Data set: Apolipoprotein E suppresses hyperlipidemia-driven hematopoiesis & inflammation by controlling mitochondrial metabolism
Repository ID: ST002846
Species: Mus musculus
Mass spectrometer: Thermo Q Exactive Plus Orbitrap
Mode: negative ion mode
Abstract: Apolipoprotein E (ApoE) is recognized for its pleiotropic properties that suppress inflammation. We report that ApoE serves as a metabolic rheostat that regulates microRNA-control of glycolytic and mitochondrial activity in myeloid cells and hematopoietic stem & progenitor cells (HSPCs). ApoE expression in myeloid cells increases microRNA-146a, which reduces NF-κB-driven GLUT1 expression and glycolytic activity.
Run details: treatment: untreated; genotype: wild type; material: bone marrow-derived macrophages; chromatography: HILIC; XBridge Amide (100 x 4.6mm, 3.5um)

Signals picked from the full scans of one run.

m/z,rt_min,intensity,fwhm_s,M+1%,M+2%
211.098,2.95,1.2e5,7,-,-
314.169,2.95,1.2e5,7,-,-
381.160,2.95,1.0e5,10,-,-
547.262,2.98,1.3e6,7,30,-
640.404,2.98,1.2e6,5,-,-
397.228,2.98,8.2e5,10,-,-
349.206,2.98,7.7e5,11,22,-
467.306,2.98,4.9e5,8,-,-
441.253,2.98,4.5e5,10,-,-
373.097,2.98,4.5e5,8,-,-
455.269,2.98,3.5e5,13,-,-
325.217,2.98,2.9e5,8,-,-
290.997,2.98,2.4e5,8,-,-
490.893,2.98,2.4e5,7,-,-
499.295,2.98,2.4e5,8,-,-
399.313,2.98,2.1e5,11,-,-
395.095,2.98,2.0e5,8,-,-
456.973,2.98,1.9e5,7,-,-
372.161,2.98,1.8e5,7,-,-
353.157,2.98,1.8e5,7,-,-
134.047,2.98,1.5e5,161,-,-
272.120,2.98,1.4e5,10,-,-
340.108,2.98,1.4e5,8,-,-
479.375,2.98,1.1e5,7,-,-
462.069,3.01,1.2e6,11,19,-
672.408,3.01,1.0e6,7,-,-
230.997,3.01,1.0e6,11,-,-
242.177,3.01,8.5e5,8,-,-
247.171,3.01,6.5e5,8,-,-
196.864,3.01,5.6e5,13,-,-
198.861,3.01,4.9e5,13,-,-
307.159,3.01,4.6e5,11,-,-
349.170,3.01,4.0e5,10,-,-
223.101,3.01,3.6e5,10,-,-
335.154,3.01,3.5e5,11,-,-
237.117,3.01,3.5e5,7,-,-
293.143,3.01,3.3e5,10,-,-
773.541,3.01,3.2e5,10,-,-
329.155,3.01,3.1e5,7,-,-
488.896,3.01,2.9e5,7,-,-
309.154,3.01,2.7e5,8,-,-
264.161,3.01,2.6e5,11,-,-
226.018,3.01,2.2e5,8,-,-
428.875,3.01,2.2e5,8,-,-
381.196,3.01,2.1e5,7,-,-
639.253,3.01,2.1e5,7,-,-
514.257,3.01,2.0e5,8,-,-
430.872,3.01,1.8e5,7,-,-
200.858,3.01,1.7e5,8,-,-
435.207,3.01,1.5e5,15,-,-
379.180,3.01,1.4e5,10,-,-
279.128,3.03,1.2e6,10,-,-
209.086,3.03,1.2e6,11,-,-
405.208,3.03,1.1e6,8,32,-
437.292,3.03,1.0e6,8,27,-
212.980,3.03,9.9e5,11,-,-
221.155,3.03,9.0e5,10,-,-
461.292,3.03,8.5e5,13,35,-
252.074,3.03,8.1e5,10,-,-
214.073,3.03,8.0e5,10,-,-
463.308,3.03,7.8e5,8,26,-
321.175,3.03,6.7e5,8,-,-
194.906,3.03,6.7e5,8,-,-
229.054,3.03,6.6e5,10,-,-
393.279,3.03,6.5e5,7,-,-
325.312,3.03,6.5e5,10,-,-
335.118,3.03,5.9e5,10,-,-
417.251,3.03,5.5e5,28,-,-
361.188,3.03,5.4e5,10,-,-
235.171,3.03,5.1e5,10,-,-
465.323,3.03,5.1e5,8,-,-
367.359,3.03,4.5e5,11,-,-
321.139,3.03,4.2e5,10,-,-
341.162,3.03,4.1e5,23,-,-
359.166,3.03,3.8e5,10,-,-
248.166,3.03,3.2e5,7,-,-
234.151,3.03,3.2e5,7,-,-
439.308,3.03,3.1e5,8,-,-
403.193,3.03,3.0e5,11,-,-
383.209,3.03,3.0e5,20,-,-
487.211,3.03,3.0e5,8,-,-
404.151,3.03,2.8e5,11,-,-
496.246,3.03,2.6e5,8,-,-
339.165,3.03,2.0e5,7,-,-
403.308,3.03,2.0e5,10,-,-
357.266,3.03,1.9e5,11,-,-
363.185,3.03,1.9e5,10,-,-
203.003,3.03,1.8e5,8,-,-
262.036,3.03,1.7e5,7,-,-
293.159,3.03,1.7e5,7,-,-
427.344,3.03,1.6e5,7,-,-
441.323,3.03,1.5e5,8,-,-
365.344,3.06,8.7e5,11,34,-
413.292,3.06,5.3e5,10,-,-
242.035,3.06,4.1e5,8,-,-
401.329,3.06,3.7e5,11,-,-
785.481,3.06,3.3e5,7,-,-
307.123,3.06,3.2e5,10,-,-
295.192,3.06,3.2e5,10,-,-
345.150,3.06,2.9e5,8,-,-
